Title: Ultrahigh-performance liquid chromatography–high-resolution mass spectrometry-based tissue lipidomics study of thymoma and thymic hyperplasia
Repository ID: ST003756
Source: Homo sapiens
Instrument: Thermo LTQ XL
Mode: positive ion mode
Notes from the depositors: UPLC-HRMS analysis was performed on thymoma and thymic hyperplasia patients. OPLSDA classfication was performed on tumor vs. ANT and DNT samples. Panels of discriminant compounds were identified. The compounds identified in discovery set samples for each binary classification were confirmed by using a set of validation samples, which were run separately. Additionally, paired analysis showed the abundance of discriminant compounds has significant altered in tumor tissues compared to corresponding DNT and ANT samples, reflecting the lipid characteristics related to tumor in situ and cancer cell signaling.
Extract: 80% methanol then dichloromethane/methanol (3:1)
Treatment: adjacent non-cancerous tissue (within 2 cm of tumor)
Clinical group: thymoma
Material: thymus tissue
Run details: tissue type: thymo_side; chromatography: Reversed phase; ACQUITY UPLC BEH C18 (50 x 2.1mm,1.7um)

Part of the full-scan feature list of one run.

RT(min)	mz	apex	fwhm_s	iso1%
6.16	740.557	3.2e4	13	40
6.16	703.452	1.6e4	13	65
6.16	705.555	1.1e4	9	52
6.16	704.672	1.1e4	10	44
6.16	703.844	9.5e3	12	51
6.16	703.278	8.4e3	8	127
6.16	704.374	6.8e3	9	114
6.16	703.248	6.7e3	8	73
6.16	705.750	6.6e3	10	-
6.16	152.070	5.8e3	9	-
6.18	703.537	4.5e4	11	43
6.18	199.983	1.2e4	10	-
6.18	184.073	1.1e4	19	-
6.18	786.525	9.7e3	36	-
6.18	703.795	9.6e3	9	-
6.18	703.902	6.2e3	10	-
6.20	704.627	1.5e4	7	-
6.20	706.512	5.5e3	9	-
6.21	384.336	1.5e4	18	-
6.21	558.484	8.5e3	8	-
6.21	766.540	8.2e3	14	-
6.21	518.492	8.1e3	9	-
6.21	703.349	6.7e3	12	-
6.21	709.544	6.5e3	8	-
6.21	384.323	6.2e3	21	-
6.21	728.518	6.0e3	11	-
6.21	704.441	5.5e3	14	-
6.23	767.686	2.2e4	34	49
6.23	698.513	1.1e4	9	-
6.23	767.540	8.7e3	5	-
6.23	919.840	5.8e3	6	-
6.23	368.425	5.2e3	9	-
6.24	707.586	5.9e3	24	-
6.26	581.560	1.1e4	8	39
6.26	721.585	6.5e3	11	-
6.29	716.567	7.8e3	8	-
6.29	703.471	7.7e3	8	-
6.31	782.634	3.6e4	7	45
6.31	782.526	3.5e4	7	-
6.31	782.495	3.2e4	8	58
6.31	784.602	1.6e4	11	-
6.31	768.591	1.6e4	18	-
6.31	783.464	9.2e3	8	-
6.31	782.809	7.4e3	10	-
6.31	754.061	6.1e3	8	-
6.31	818.602	5.9e3	8	-
6.31	967.526	5.5e3	7	-
6.32	722.511	3.8e4	10	42
6.32	783.619	2.3e4	12	-
6.32	898.536	1.5e4	10	-
6.32	199.984	1.4e4	18	-
6.32	754.536	1.2e4	9	-
6.32	783.628	1.2e4	14	-
6.32	783.493	1.1e4	12	-
6.32	338.331	9.7e3	35	-
6.32	799.927	9.5e3	19	-
6.32	783.672	9.4e3	9	-
6.32	782.323	9.0e3	6	-
6.32	793.559	8.7e3	8	111
6.32	938.528	8.2e3	10	-
6.32	870.540	7.9e3	9	-
6.32	785.121	6.4e3	12	-
6.34	804.549	6.7e4	10	51
6.34	783.551	5.4e4	12	-
6.34	783.608	4.6e4	11	22
6.34	195.645	2.2e4	12	18
6.34	820.522	1.7e4	11	56
6.34	755.050	1.1e4	9	86
6.34	195.896	9.9e3	11	-
6.34	199.986	8.7e3	7	-
6.34	783.711	8.1e3	6	-
6.34	782.778	7.6e3	7	-
6.34	801.540	6.7e3	7	132
6.34	783.773	6.2e3	10	-
6.34	768.557	6.0e3	11	-
6.34	782.289	5.5e3	7	126
6.35	424.450	1.2e4	11	-
6.35	866.520	1.1e4	11	-
6.35	782.240	8.5e3	4	113
6.35	782.327	7.8e3	6	90
6.35	783.720	7.3e3	10	-
6.35	783.732	6.8e3	10	-
6.35	762.547	6.5e3	16	-
6.35	782.228	6.0e3	4	-
6.37	782.661	2.3e4	10	49
6.37	782.674	1.9e4	11	-
6.37	410.761	1.3e4	12	76
6.37	782.403	1.2e4	9	79
6.37	966.524	8.9e3	14	-
6.37	783.687	8.2e3	8	-
6.37	782.381	7.9e3	8	137
6.37	782.818	6.4e3	9	-
6.37	783.751	6.4e3	7	-
6.37	899.540	6.2e3	15	-
6.37	195.770	6.1e3	8	-
6.37	782.261	5.9e3	5	-
6.38	782.622	3.9e4	10	-
6.38	784.548	1.1e4	11	-
6.38	784.537	1.1e4	7	-
6.38	661.527	8.2e3	13	-
